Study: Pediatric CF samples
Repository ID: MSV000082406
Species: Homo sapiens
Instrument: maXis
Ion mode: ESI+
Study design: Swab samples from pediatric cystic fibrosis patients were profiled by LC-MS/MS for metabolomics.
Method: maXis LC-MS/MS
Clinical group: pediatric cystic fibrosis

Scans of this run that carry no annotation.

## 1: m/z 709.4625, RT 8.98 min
195.1169 10
213.1576 6
241.1931 5
272.2684 5
279.0581 9
313.2357 7
337.1013 8
338.1053 8
339.2502 8
365.1345 100
366.1379 26
377.3329 11
483.3903 6
489.3476 5
527.4451 5
651.3289 6
689.4882 5
706.3929 11
707.3931 35
707.4695 6
707.5100 6
709.4605 100

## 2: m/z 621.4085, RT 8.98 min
146.9818 9
159.1173 9
167.0287 7
195.0273 15
199.0265 8
207.1019 7
211.0928 12
239.0182 13
303.1152 7
313.2343 13
337.1027 12
349.1823 10
357.2597 21
393.2048 12
401.3118 9
437.2335 9
567.2859 13
618.3278 8
619.4041 11
619.4581 30
619.5095 9
621.4093 100

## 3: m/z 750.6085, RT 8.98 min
125.0926 24
133.0839 66
177.1124 71
239.1482 100
267.1999 22
273.2331 27
277.2150 36
295.2255 27
315.2917 35
319.1129 22
326.2729 24
337.1019 85
415.2483 29
421.3535 93
422.3658 23
433.3383 28
568.4493 53
570.4741 43
586.4595 39
731.5080 57
732.5051 35
747.4683 45

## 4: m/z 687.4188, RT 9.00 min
115.0726 5
117.0907 7
123.0446 4
161.1340 7
227.1244 4
233.1769 4
269.1732 7
289.1035 4
337.1034 5
337.2685 12
353.2288 12
369.0833 5
373.2682 4
389.2742 4
391.2543 4
491.3641 8
506.3262 4
523.4019 4
526.4448 5
585.3948 5
685.4681 44
687.4133 100

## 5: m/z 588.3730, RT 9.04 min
117.0659 3
163.0017 4
165.0194 13
190.9957 20
191.9964 3
209.0061 69
209.0489 3
210.0118 5
211.0137 3
217.0350 3
223.1958 3
228.9941 2
237.0020 100
238.0038 20
255.0119 72
256.0179 11
273.0234 6
311.0752 13
312.0723 4
367.1457 2
411.2196 3
585.4893 2

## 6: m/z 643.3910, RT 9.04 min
85.1090 3
125.0965 3
151.1497 3
223.0173 3
248.9988 4
267.0142 37
268.0168 3
285.0248 9
291.1747 4
311.0065 3
313.0179 9
325.1941 3
337.1050 6
338.1016 4
365.1343 3
367.1007 3
369.0806 3
397.1470 3
415.1835 3
640.4665 4
641.4596 11
643.3877 100

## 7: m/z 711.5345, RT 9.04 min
177.1047 3
199.1286 4
261.2180 5
274.2014 3
315.2942 4
337.1044 35
338.1080 10
357.2591 8
365.1333 26
366.1346 10
395.2987 14
396.2871 8
399.2954 4
457.1296 3
692.3084 4
707.3969 4
707.4851 4
708.3963 22
708.4922 4
709.3986 10
709.4575 68
711.5359 100

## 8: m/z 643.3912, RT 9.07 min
108.0896 3
121.1031 4
149.0544 3
151.0718 4
167.1065 4
205.0795 6
221.1188 4
249.0039 13
267.0132 28
277.1089 4
285.0199 10
297.2792 4
311.0014 5
313.0222 3
325.2056 4
337.1047 14
365.1355 7
369.0807 6
487.3520 3
640.4307 4
641.4573 8
643.3907 100

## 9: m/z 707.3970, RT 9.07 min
85.1004 5
191.0685 5
195.1233 14
235.1058 6
265.1404 5
323.0813 6
337.0709 5
337.1049 53
338.1052 11
357.2639 5
365.1363 100
366.1381 31
377.3298 11
395.2954 15
396.2979 5
401.2884 6
485.2895 5
528.4238 6
649.3149 8
705.3829 33
705.4995 18
707.3943 61

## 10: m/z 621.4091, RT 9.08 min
93.0705 10
221.0077 8
235.0366 8
237.1163 7
239.0191 9
257.0296 8
267.0097 10
279.0649 10
285.0202 9
313.2314 24
314.2409 12
323.1424 12
337.1047 65
338.1028 14
357.2558 16
375.1931 8
393.1974 13
401.2745 7
533.3474 7
567.2751 9
619.4514 19
621.4073 100

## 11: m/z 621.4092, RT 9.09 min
123.0777 5
133.0997 5
187.0871 5
195.1264 6
211.0257 8
211.0990 8
251.1969 5
262.2525 5
279.0635 7
313.2362 20
337.1022 29
357.2707 14
375.1816 5
393.1991 11
394.2029 5
440.4073 7
533.3560 5
618.3819 5
618.4395 7
618.4954 5
619.4340 10
621.4070 100

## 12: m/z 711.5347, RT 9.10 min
151.1086 7
153.0884 7
337.0607 7
337.1013 26
357.2581 7
365.1316 21
366.1328 7
367.1298 8
395.2943 12
396.2984 7
401.2826 5
402.2867 6
474.9117 6
528.4292 7
571.4011 12
572.4088 10
707.4002 6
708.4014 23
708.4946 5
709.3823 11
709.4632 60
711.5346 100

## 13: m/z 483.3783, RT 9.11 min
85.0683 4
97.1074 2
108.0860 3
121.1015 2
147.0806 2
175.1475 4
187.1146 2
189.1645 2
223.0608 3
231.0815 2
284.0531 2
291.1512 2
337.1045 4
338.1051 3
367.1416 3
369.3054 2
375.3108 2
379.3425 2
382.3232 2
411.3755 2
481.3613 50
483.3777 100

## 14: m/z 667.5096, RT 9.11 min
111.0857 3
133.0926 3
196.1185 4
215.1308 3
325.1953 4
335.0081 4
337.1994 3
353.2750 4
355.2787 7
357.2683 7
365.1337 27
366.1421 5
379.2881 4
437.2238 4
467.3181 4
547.4097 4
597.4071 4
598.3915 3
644.7029 4
664.4706 7
665.4322 44
667.5123 100

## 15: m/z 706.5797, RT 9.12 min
133.0855 4
143.1079 5
149.0562 5
175.1079 4
195.1223 8
199.1301 6
229.2165 6
235.1407 5
243.0996 5
295.2199 5
317.0106 5
337.1003 14
338.1040 7
365.1349 100
366.1373 33
377.3163 6
401.2919 6
571.3903 5
651.3400 4
687.4785 7
688.4978 6
703.4620 6

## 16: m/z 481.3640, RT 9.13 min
81.0688 3
93.0700 4
107.0868 7
109.1006 6
123.1110 3
133.0997 3
147.1183 5
149.0967 3
155.0715 3
173.1287 3
255.0708 3
271.1594 4
275.1952 3
295.2369 3
324.2859 4
344.3291 3
359.0946 3
423.2839 3
463.3523 4
478.3723 3
479.3491 5
481.3638 100

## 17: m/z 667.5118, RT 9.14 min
95.0931 5
109.0670 7
111.0789 7
163.0745 6
227.1217 7
262.2513 5
278.9882 27
279.0621 11
325.1997 11
335.0492 10
337.1035 6
353.2636 6
365.1342 26
366.1318 6
409.1208 6
476.2495 7
597.3620 6
597.4046 23
664.3884 9
664.5156 10
665.4310 70
667.5082 100

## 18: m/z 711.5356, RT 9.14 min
203.1834 6
245.1523 5
261.1114 5
279.0583 10
283.1750 5
337.1051 10
338.1061 5
365.1322 33
366.0849 6
366.1353 24
367.1348 8
397.2847 5
398.3093 5
437.2399 5
479.2717 5
571.3929 15
572.3994 8
708.3478 5
708.3997 22
709.4650 35
709.6042 9
711.5363 100

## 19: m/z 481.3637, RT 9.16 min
82.0748 2
91.0506 2
95.0835 2
109.0997 2
134.1007 2
145.1016 2
149.1185 2
169.0837 2
176.1148 4
213.1533 2
227.1971 2
228.1552 2
233.1425 2
244.1823 2
335.2997 2
338.1096 2
355.2782 2
382.2757 2
416.4360 2
478.3399 2
479.3502 4
481.3618 100

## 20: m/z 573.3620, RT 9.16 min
164.0775 4
165.0154 14
171.0262 9
173.1339 3
183.0267 23
193.0094 4
197.0832 4
211.0246 23
227.0938 4
239.0153 23
240.0238 4
243.0112 4
257.0294 100
258.0323 20
275.0326 5
277.0655 4
277.1720 3
337.1018 7
365.1328 9
395.3674 4
571.3635 5
571.3947 6

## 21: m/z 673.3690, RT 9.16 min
85.1042 4
149.0602 6
163.0745 8
177.1114 4
203.0694 6
239.1443 4
277.0666 5
293.0272 6
337.1003 8
338.1004 5
351.1381 5
389.1780 4
407.2036 63
408.2089 11
443.1771 6
465.3478 4
543.2228 8
617.3067 13
618.2901 4
670.5091 5
671.4677 7
673.3676 100

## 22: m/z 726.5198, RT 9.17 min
117.0915 40
157.1218 24
175.1319 51
186.1232 24
233.1737 66
244.1649 15
251.1855 25
291.2140 26
313.1947 16
337.1015 26
365.1346 18
371.2471 15
389.2475 48
445.2726 21
447.2884 41
505.3347 19
506.3342 20
723.3718 15
723.4794 100
724.4672 41
724.5110 27
724.5428 33

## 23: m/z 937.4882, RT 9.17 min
87.0486 3
158.1282 3
175.1158 4
243.1429 4
299.1466 4
309.2849 3
333.2002 5
356.2884 3
365.1343 4
449.1826 3
460.2837 4
481.3636 10
482.3602 4
499.3744 6
519.3743 3
593.3169 6
595.3428 100
596.3499 37
597.3539 5
597.3882 4
877.4354 3
935.5916 6

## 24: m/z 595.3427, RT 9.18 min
109.0990 3
133.0848 3
139.1102 3
161.1286 4
177.1120 3
194.0165 2
199.1286 6
239.1482 3
257.0258 2
259.0311 3
260.0414 2
279.0497 2
465.2054 4
483.2150 3
493.2768 3
537.2678 8
538.2667 3
539.2795 9
540.2736 3
591.6677 2
593.3252 14
595.3431 100

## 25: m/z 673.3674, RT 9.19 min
89.0623 4
163.0745 7
195.0701 8
251.1249 6
259.0607 4
279.1233 6
280.1248 5
305.0712 5
323.0761 5
353.2027 6
407.2046 33
408.2101 11
409.2429 4
435.1945 5
543.2279 4
599.3013 9
607.3467 4
617.3006 11
617.4210 4
671.3505 4
671.4794 9
673.3667 100

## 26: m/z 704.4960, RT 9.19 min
138.0871 12
140.0709 19
156.1001 11
158.0837 27
163.0739 14
176.0908 12
297.2516 7
305.0751 7
351.0833 10
365.1339 71
369.0815 14
522.4551 15
524.4294 18
525.4370 8
540.4578 100
541.4597 20
542.4409 99
543.4392 22
544.4536 8
701.4318 22
702.4241 7
702.5241 9

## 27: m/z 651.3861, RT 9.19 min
207.0073 5
232.9872 2
250.9960 3
278.9891 28
279.9931 4
297.0008 5
298.0035 3
335.0527 10
337.1028 100
338.1063 19
339.1136 3
353.0640 3
365.1372 2
409.1234 4

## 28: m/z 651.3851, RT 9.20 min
133.0884 2
207.0016 7
232.9771 3
250.9927 4
278.9892 32
279.9938 3
280.9973 2
296.9973 5
335.0479 7
337.1034 100
338.1056 24
339.1063 3
409.1225 5
419.1826 2
465.1984 3
648.4213 2
649.4333 2
649.4791 3
649.5364 2

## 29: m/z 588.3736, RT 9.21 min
133.0876 14
155.1044 9
165.0154 10
165.0353 14
177.1147 11
183.0268 16
191.0044 24
199.1365 15
209.0077 73
210.0087 15
211.0179 10
227.0167 50
228.0158 10
237.0003 42
237.9980 15
238.0340 10
239.0159 15
255.0144 78
257.0294 100
265.0733 17
321.1426 10
498.2643 10

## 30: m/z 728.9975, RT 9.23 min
117.0930 40
157.1217 43
175.1326 32
186.1244 49
215.1447 45
244.1666 25
273.1859 19
291.2189 21
292.2233 21
313.1951 23
331.2031 31
365.1331 22
389.2466 28
447.2944 61
505.3306 26
563.3795 20
621.4171 33
726.0052 23
726.4753 26
726.5493 35
727.4789 23
728.9937 100

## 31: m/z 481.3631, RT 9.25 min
89.0604 3
116.0352 4
119.0937 4
121.0957 4
123.0848 4
138.1317 3
140.1133 5
145.1031 3
151.1102 3
189.1681 5
195.1325 4
201.0462 3
201.1422 4
221.0828 3
283.2422 4
285.2596 3
338.0984 3
365.3139 4
399.2837 3
478.3576 4
479.3388 5
481.3651 100

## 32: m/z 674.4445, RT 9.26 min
251.1313 24
277.0726 46
279.1201 15
281.0215 13
295.0740 10
305.0647 91
305.1422 16
306.0743 13
323.0750 100
324.0757 13
333.1291 13
337.1071 43
351.1449 11
361.1897 13
365.1325 28
379.1342 64
380.1403 31
407.2026 28
435.1999 29
509.2786 13
671.4850 16
672.4886 11

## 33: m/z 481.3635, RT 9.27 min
133.0965 6
145.0929 3
149.0964 3
161.1335 2
165.0909 2
165.1267 2
166.1310 3
185.1020 2
195.0997 3
205.1264 2
218.1977 2
245.1548 2
257.1949 3
277.2450 2
291.1956 2
321.1492 2
321.2084 2
329.2349 2
429.3648 2
465.3424 2
479.3560 5
481.3618 100

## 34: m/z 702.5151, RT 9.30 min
138.0907 18
156.1008 6
177.1111 9
195.1144 7
198.9854 6
211.2396 6
233.0766 10
245.1463 8
249.0077 7
337.1027 12
338.1089 7
357.2865 6
365.1379 10
384.3790 7
522.4496 9
540.4591 100
541.4587 19
542.4256 7
608.5144 6
664.5576 6
699.4733 9
700.4449 6

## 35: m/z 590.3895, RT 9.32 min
89.0592 4
95.0823 4
154.1236 4
167.0341 5
183.0274 13
193.0043 4
199.1319 5
208.0720 4
210.0092 4
211.0251 12
239.0175 9
257.0279 100
258.0277 16
275.0401 6
288.2029 4
309.2745 12
310.2789 6
393.2178 4
449.2139 4
461.3463 5
464.2635 5
574.4936 3

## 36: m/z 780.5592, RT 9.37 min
117.0907 9
132.0764 9
197.1156 9
215.1296 13
304.1887 9
309.2779 36
311.2249 10
328.3186 13
337.1044 42
340.0714 11
365.1258 12
425.2455 10
465.3728 12
583.3822 10
616.5120 12
679.3342 12
776.5861 13
777.4003 10
778.4101 15
778.5201 10
778.5663 22
780.5512 100

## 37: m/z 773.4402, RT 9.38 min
136.0797 3
184.0763 11
310.2445 4
337.0199 4
337.1065 34
338.1070 7
399.2596 4
445.2989 4
455.3087 5
457.3095 5
459.3202 100
460.3246 26
461.3404 5
463.2997 5
477.3232 5
501.3167 4
701.5089 4
769.6097 6
770.6210 7
771.4691 4
771.5096 5
771.6044 4

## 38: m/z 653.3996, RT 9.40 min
90.9773 2
127.0749 3
141.0800 3
203.1429 2
214.0927 2
235.1728 2
278.2509 3
309.2928 2
311.2925 7
312.2965 2
337.1037 100
338.1078 16
339.1079 3
365.1372 3
585.4138 30
586.4129 6
607.3876 5
607.4255 2
608.3952 3
637.4841 3
651.3717 2
651.4371 4

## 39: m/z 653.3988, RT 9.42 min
125.0958 3
133.1008 2
165.0487 2
189.1173 3
219.0710 3
309.2285 3
311.2922 43
312.2958 4
321.0635 3
337.1026 100
337.3366 3
338.1044 7
355.2421 3
365.1299 4
585.4162 16
586.4155 5
607.3890 6
608.3950 4
650.4086 4
650.4590 3
650.5281 3
651.4657 5

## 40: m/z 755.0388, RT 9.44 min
115.0768 23
117.0906 82
157.1228 41
175.1323 100
186.1235 48
215.1431 37
233.1764 59
244.1624 28
273.1909 24
291.2171 57
349.2588 19
367.2654 22
389.2528 30
390.2563 17
447.2869 59
505.3330 34
560.5026 22
563.3743 22
621.4109 25
622.4168 24
752.5582 21
755.0391 26

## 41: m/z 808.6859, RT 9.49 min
149.1340 6
225.2056 6
260.2365 8
261.2356 7
265.1656 8
271.2658 12
279.1898 6
283.2628 100
284.2703 14
293.2220 6
337.1095 12
338.1019 6
357.2958 7
365.1306 11
415.3242 6
456.3199 7
625.5542 9
724.0048 7
805.0132 6
805.3970 7
805.6096 8
806.5392 17

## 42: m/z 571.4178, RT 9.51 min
95.0858 9
125.0058 6
133.1012 8
145.0995 7
154.0545 7
170.1151 5
261.1131 7
264.2296 6
273.2335 7
294.2158 5
317.1778 6
328.2512 8
330.2536 9
337.1045 14
368.3614 5
373.2706 7
456.3342 6
554.4293 9
568.4334 6
569.3129 7
569.4370 15
571.4154 100

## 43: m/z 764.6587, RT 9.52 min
133.1025 8
194.0915 8
225.1480 8
283.1543 8
283.2626 100
284.2682 23
285.2676 18
327.2134 8
333.2271 8
336.1939 9
337.1045 23
365.1279 20
409.2381 9
415.3448 8
451.3228 10
584.4951 8
585.4774 11
702.9445 10
745.5302 8
761.5509 12
762.5380 10
762.5876 9

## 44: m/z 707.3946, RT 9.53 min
195.1219 3
199.1369 2
223.0217 2
295.0065 3
296.0100 4
311.2986 3
313.0241 2
315.0202 4
365.1004 2
365.1367 16
366.1395 6
367.1446 3
521.1944 3
577.2612 3
633.3199 3
651.3337 19
652.3394 6
704.4373 2
704.5347 3
705.3805 4
705.4867 2
707.3978 100

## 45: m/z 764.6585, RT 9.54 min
117.0891 5
133.0844 11
154.0806 6
283.2622 100
284.2598 12
298.2314 6
337.1058 24
355.1683 6
365.1331 14
366.1432 6
367.2121 7
417.4183 6
445.2406 8
463.2620 6
591.3037 7
600.4894 7
601.5009 7
760.6359 9
761.5543 8
762.5101 6
762.5776 6
764.6647 10

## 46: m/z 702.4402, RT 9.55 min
163.0736 5
221.0037 7
223.0243 17
249.0010 17
251.0235 4
267.0127 16
268.0235 6
276.9922 12
295.0074 100
296.0103 14
310.9979 5
312.0098 4
313.0182 89
314.0227 16
351.0706 8
369.0814 30
370.0883 7
425.1522 10
426.1508 6
481.2127 5
482.2138 6
702.4507 10

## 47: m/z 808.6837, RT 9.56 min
221.1288 7
233.1763 13
239.1445 8
241.2169 9
278.2413 10
283.2608 100
284.2641 41
297.2758 8
337.1006 8
365.1322 18
365.1722 8
371.2140 7
493.3319 8
496.8180 8
497.3637 10
559.3826 8
606.5419 7
718.4136 8
789.5694 8
806.4163 9
806.5474 9
808.6740 16

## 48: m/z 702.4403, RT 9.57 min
113.0588 4
169.1212 6
223.0227 16
249.0012 19
257.0278 8
267.0152 5
276.9940 7
289.1774 4
292.9888 7
295.0069 100
296.0139 10
310.9988 4
311.2917 8
313.0176 69
314.0233 8
351.0664 10
365.1277 9
369.0776 19
425.1447 11
699.4550 6
700.4948 5
702.4397 17

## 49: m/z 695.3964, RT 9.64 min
184.8885 7
211.0183 7
227.1292 25
230.1597 9
283.0081 10
296.0931 7
300.2873 9
391.2858 7
399.2305 9
475.3832 7
491.2634 8
491.3730 20
507.3859 7
521.2662 13
522.2821 7
621.3375 11
635.3817 10
661.4576 8
692.5364 8
693.3720 14
693.5224 15
695.3925 100

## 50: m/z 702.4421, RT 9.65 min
223.0235 13
225.0384 10
249.0027 22
251.0184 11
267.0137 24
295.0094 70
296.0087 5
297.0227 100
298.0272 14
311.2899 5
313.0167 47
315.0341 96
316.0358 11
323.0760 6
333.0339 5
351.0714 7
353.0811 5
369.0820 17
371.0955 22
379.1397 8
427.1608 12
453.2090 5

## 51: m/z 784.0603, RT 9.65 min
115.0742 40
117.0905 57
157.1244 30
175.1325 78
186.1255 53
215.1451 26
233.1752 100
273.1855 25
291.2107 38
389.2514 32
407.3040 23
425.3132 22
447.2986 34
465.3383 21
483.3775 44
505.3306 29
563.3745 31
621.4141 26
679.4614 36
781.5339 22
781.5804 36
784.0612 37

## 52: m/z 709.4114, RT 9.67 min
225.0356 1
297.0227 2
298.0320 2
315.0328 3
316.0402 1
317.0374 2
337.1062 1
365.1343 5
366.1393 1
577.2632 2
579.2748 4
580.2828 2
597.2874 1
635.3387 1
651.3323 5
652.3345 1
653.3469 10
654.3554 3
655.3484 1
707.3961 34
707.4941 1
709.4114 100

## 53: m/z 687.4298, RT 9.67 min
183.0314 5
205.0054 6
207.0251 10
211.0243 12
223.0237 12
225.0379 26
229.0315 6
249.0012 5
251.0180 8
267.0113 5
269.0267 10
295.0072 8
297.0220 100
298.0234 8
301.0223 10
313.0165 8
315.0348 57
316.0383 13
333.0376 5
357.0815 4
371.1041 4
685.5025 4

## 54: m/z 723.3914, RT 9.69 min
149.0584 2
283.2632 4
284.2655 2
323.1459 1
333.0329 3
337.1025 22
389.0898 2
413.2646 3
423.2231 2
424.1983 2
425.2052 2
521.2619 1
537.2032 1
611.2694 4
621.3347 2
667.3250 16
668.3322 5
669.3438 2
720.4109 1
721.4086 6
721.4827 2
723.3898 100

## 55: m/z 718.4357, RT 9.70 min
239.0184 14
239.0938 27
255.0137 17
264.9982 17
267.0891 24
283.2617 22
293.0660 16
295.1488 22
311.0008 12
311.0713 23
323.1486 58
325.1929 11
329.0143 11
339.0644 11
349.1266 11
367.1360 21
395.1342 11
397.2236 12
423.2001 100
424.2123 19
497.2708 42
498.2786 15

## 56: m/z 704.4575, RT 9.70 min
223.0194 8
225.0368 16
248.9995 11
251.0166 6
267.0149 11
269.0294 5
287.0314 5
295.0047 17
297.0231 100
298.0286 8
313.0175 11
315.0322 79
316.0345 7
323.0758 11
333.0364 5
337.1039 44
351.0628 6
365.1329 10
371.0977 17
393.2972 7
427.1577 5
651.3362 10

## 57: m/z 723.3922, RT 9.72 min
150.0740 4
195.1352 4
283.0090 4
283.2618 23
284.2655 13
312.0076 4
325.1992 5
337.1038 65
391.2916 4
413.2636 13
477.2405 4
519.2635 5
565.2626 4
599.4294 6
667.3317 12
679.4685 4
720.3914 6
720.5086 4
720.6266 4
721.4205 8
721.4969 6
723.3926 100

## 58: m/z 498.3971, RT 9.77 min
107.0970 22
109.0998 26
147.1569 17
159.0800 24
182.1087 20
189.1760 23
194.0896 21
195.1015 40
196.1006 18
201.1635 18
221.1568 24
223.1319 23
234.1546 17
249.1536 19
331.2169 73
332.2293 29
339.2242 18
339.2496 23
340.2292 22
399.2823 49
480.3481 17
498.3915 100

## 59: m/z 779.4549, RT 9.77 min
115.0733 9
117.0914 19
157.1241 13
175.1327 18
233.1731 24
273.1993 11
337.1053 7
367.2718 6
389.2508 7
407.3023 6
413.2722 8
447.2868 9
465.3352 6
483.3569 8
505.3329 9
541.3949 7
563.3749 6
616.4627 6
621.4153 12
777.4349 6
777.5667 68
779.4553 100

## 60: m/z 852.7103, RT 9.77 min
123.1182 4
127.1490 4
133.0873 5
133.1012 4
179.1401 4
183.2102 6
197.0751 4
199.1299 5
239.1470 4
283.2610 100
284.2652 28
291.2232 5
349.2489 4
349.7577 4
365.1316 7
413.2673 7
413.2945 5
416.3655 4
465.3646 4
483.3781 9
630.3650 5
852.7111 23

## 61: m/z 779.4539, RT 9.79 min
115.0749 8
117.0939 10
157.1242 11
173.1159 6
175.1353 12
233.1744 25
291.2181 18
323.2580 5
337.1045 12
367.2669 6
387.2345 7
445.2755 8
448.2978 6
465.3675 7
505.3408 5
561.3531 6
563.3892 6
723.3819 6
737.4963 9
777.4457 9
777.5696 51
779.4551 100

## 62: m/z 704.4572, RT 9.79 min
89.0593 6
125.0982 8
177.1153 7
225.0384 22
269.0253 10
275.0923 7
295.0117 7
297.0215 100
298.0250 25
310.1907 7
311.2946 14
315.0327 88
316.0489 9
337.1028 21
365.1331 67
366.1490 9
371.0951 16
371.2273 6
372.0938 7
428.1608 8
573.3353 6
701.4177 7

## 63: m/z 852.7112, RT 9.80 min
83.0880 5
109.1064 5
177.1059 6
183.2080 6
199.1270 6
259.2165 5
271.2736 7
283.2618 100
284.2516 9
285.1861 5
309.2376 5
310.2845 5
337.2761 5
365.1323 8
395.2997 6
407.2058 5
483.3831 9
549.3816 6
611.3762 6
641.4746 5
849.6127 6
852.7112 24
